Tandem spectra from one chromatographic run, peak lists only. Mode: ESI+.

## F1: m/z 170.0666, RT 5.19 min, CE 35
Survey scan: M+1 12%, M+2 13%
M/Z	RA %
89.0504	12
110.0155	100
111.0397	10
128.0014	33
128.9846	89
130.1030	9
146.0678	2
146.9298	13
148.1350	3
162.8208	2

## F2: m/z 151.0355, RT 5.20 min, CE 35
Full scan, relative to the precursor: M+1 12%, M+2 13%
M/Z	RA %
111.9033	100
130.0092	5
135.0234	3
140.8793	3

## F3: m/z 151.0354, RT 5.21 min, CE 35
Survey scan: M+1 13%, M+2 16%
M/Z	RA %
109.9999	100
110.9706	8
127.8928	5

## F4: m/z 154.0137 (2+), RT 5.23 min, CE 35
M/Z	RA %
133.6039	100
142.3240	33
151.0938	2

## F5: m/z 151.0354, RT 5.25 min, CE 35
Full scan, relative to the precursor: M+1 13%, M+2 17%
M/Z	RA %
104.1109	7
109.9928	100
111.0085	8
127.9529	5
133.0475	3

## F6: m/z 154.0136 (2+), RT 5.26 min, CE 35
M/Z	RA %
133.4149	100
142.4129	52
151.0625	4
162.4953	3

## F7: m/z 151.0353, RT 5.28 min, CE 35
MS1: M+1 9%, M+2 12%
M/Z	RA %
89.0505	4
104.0516	15
109.9888	100
111.0138	7
127.9798	4
129.1041	2
133.0617	5

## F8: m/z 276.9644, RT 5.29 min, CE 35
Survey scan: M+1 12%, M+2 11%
M/Z	RA %
178.9418	100
219.2629	2
220.9011	5
235.1952	12
236.0280	8
253.9809	6
255.8976	5
259.1046	25
259.8665	6
264.8044	7

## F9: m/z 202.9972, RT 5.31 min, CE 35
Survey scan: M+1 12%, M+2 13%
M/Z	RA %
130.0106	17
161.9921	100
163.0718	13
179.8889	20
180.9064	3
185.0470	2

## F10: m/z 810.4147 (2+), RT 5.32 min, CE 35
M/Z	RA %
666.1564	13
680.0535	50
681.0554	10
722.6247	13
736.6099	100
737.5732	17
787.9855	17
793.5845	6
801.4222	5
802.0529	9
994.3995	4
1065.3875	9
1066.3943	5
1164.4388	19
1165.5237	12
1166.5837	4
1221.4272	7
1222.5378	5

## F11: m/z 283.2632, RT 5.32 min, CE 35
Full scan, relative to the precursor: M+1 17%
M/Z	RA %
95.1337	19
97.1247	6
107.1332	4
111.1060	3
121.1642	12
130.0945	3
135.1495	19
137.1066	5
147.1706	28
151.1535	5
155.1893	3
165.0294	3
169.1335	4
185.1428	100
191.1271	6
241.0960	3
247.2533	47
265.2120	75

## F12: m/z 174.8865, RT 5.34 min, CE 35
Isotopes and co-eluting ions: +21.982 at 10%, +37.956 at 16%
M/Z	RA %
75.0128	4
88.1085	70
115.1057	9
121.9701	48
129.0681	12
129.9842	86
131.1288	33
135.0737	11
137.1732	4
139.0357	4
145.1838	24
146.1275	8
147.1948	16
154.0589	81
157.0672	100
159.1948	18
164.0998	7
166.1673	27

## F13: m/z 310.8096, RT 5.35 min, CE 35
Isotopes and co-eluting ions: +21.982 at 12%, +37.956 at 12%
M/Z	RA %
174.8944	74
212.8506	100
244.0134	2
246.1379	5
267.9117	3
281.9998	7
291.2007	3
292.7650	3

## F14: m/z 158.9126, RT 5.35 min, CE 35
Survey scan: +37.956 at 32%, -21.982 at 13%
M/Z	RA %
75.0751	37
77.0456	2
79.0028	13
90.9250	10
96.9904	6
100.0589	4
106.9617	18
114.1541	6
114.9588	2
117.0515	100
118.0486	12
124.9975	3
131.1358	16
137.8875	4
139.9357	5
140.9891	22
142.9168	15
158.9156	3

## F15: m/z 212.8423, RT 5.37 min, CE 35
M/Z	RA %
99.0967	5
110.0934	3
121.0651	6
127.0840	7
130.0568	6
132.8759	3
135.1164	4
152.9770	3
167.0613	6
168.8858	8
171.0975	6
172.0703	4
173.1237	4
177.1267	19
191.1149	4
192.1006	2
193.2326	16
195.0632	100

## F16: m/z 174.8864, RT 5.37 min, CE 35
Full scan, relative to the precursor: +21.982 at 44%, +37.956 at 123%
M/Z	RA %
60.0919	7
88.0449	97
102.0773	23
107.1431	5
116.0314	6
118.0997	6
119.1463	8
122.0071	77
128.9962	18
133.0942	42
145.0868	15
146.9860	5
156.9414	100
158.1255	28
159.2059	17
161.9533	6
166.0009	54
170.9121	9

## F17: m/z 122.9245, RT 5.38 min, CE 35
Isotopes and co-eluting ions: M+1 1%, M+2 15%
M/Z	RA %
74.0589	15
79.9269	12
81.0730	100
102.0516	40
104.0630	90
104.8826	12

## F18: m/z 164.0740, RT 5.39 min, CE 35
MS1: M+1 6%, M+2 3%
M/Z	RA %
102.0472	100

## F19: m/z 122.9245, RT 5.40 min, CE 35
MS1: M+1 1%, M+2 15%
M/Z	RA %
95.0455	46
104.9805	65
109.1052	100
113.1105	71

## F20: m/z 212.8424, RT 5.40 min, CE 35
M/Z	RA %
71.0553	4
99.1150	5
121.1507	5
125.1288	3
128.9732	4
137.1679	4
148.8982	5
153.0724	5
167.1443	7
168.9267	6
171.0926	10
177.1485	22
183.2247	3
193.2041	13
195.1226	100
195.9882	4
204.0545	4
206.1582	2

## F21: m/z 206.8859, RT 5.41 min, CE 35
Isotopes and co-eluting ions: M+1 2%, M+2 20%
M/Z	RA %
122.9968	100

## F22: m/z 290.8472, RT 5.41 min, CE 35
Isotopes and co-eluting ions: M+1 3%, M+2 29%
M/Z	RA %
122.8891	4
206.8824	100

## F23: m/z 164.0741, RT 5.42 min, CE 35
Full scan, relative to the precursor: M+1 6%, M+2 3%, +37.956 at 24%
M/Z	RA %
63.0348	4
74.0511	100
84.1195	17
102.8525	6
115.8829	4
122.0546	4
135.1287	2

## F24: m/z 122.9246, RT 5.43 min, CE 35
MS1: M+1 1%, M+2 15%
M/Z	RA %
63.0428	25
78.9660	28
87.9566	31
94.0965	12
101.9892	35
103.0755	51
104.0515	100
105.0643	44

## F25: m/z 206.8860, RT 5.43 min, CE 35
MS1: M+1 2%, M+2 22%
M/Z	RA %
122.9283	100

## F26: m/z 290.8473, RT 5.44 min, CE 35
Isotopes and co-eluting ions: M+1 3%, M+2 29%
M/Z	RA %
122.9821	4
206.8144	100

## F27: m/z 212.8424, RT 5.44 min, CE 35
M/Z	RA %
95.0154	6
99.0581	8
109.0958	5
110.9639	4
121.1355	8
123.1388	4
125.0200	7
125.9361	4
126.9569	20
127.9802	4
129.1458	6
135.1209	6
169.1986	5
171.0667	10
175.2087	7
177.1586	28
193.1466	9
195.0732	100

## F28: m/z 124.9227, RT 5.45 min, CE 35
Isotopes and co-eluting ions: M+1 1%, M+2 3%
M/Z	RA %
60.0519	26
80.9980	58
82.0671	59
93.9571	34
96.0895	51
107.1003	100

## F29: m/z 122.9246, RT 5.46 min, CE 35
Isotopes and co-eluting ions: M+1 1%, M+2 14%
M/Z	RA %
60.8881	15
81.0801	8
95.0448	35
110.9973	100
113.0739	22

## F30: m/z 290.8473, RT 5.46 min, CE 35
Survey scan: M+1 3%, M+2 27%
M/Z	RA %
122.9209	4
206.8175	100

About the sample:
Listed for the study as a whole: Jatropha curcas, blank sample
MS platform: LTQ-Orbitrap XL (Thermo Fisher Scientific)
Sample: dev stage: stage 1 (female flower-buds); organism: Jatropha curcas; isolate: KDRI2022_SE15_JC0001; tissue: fruit
Project: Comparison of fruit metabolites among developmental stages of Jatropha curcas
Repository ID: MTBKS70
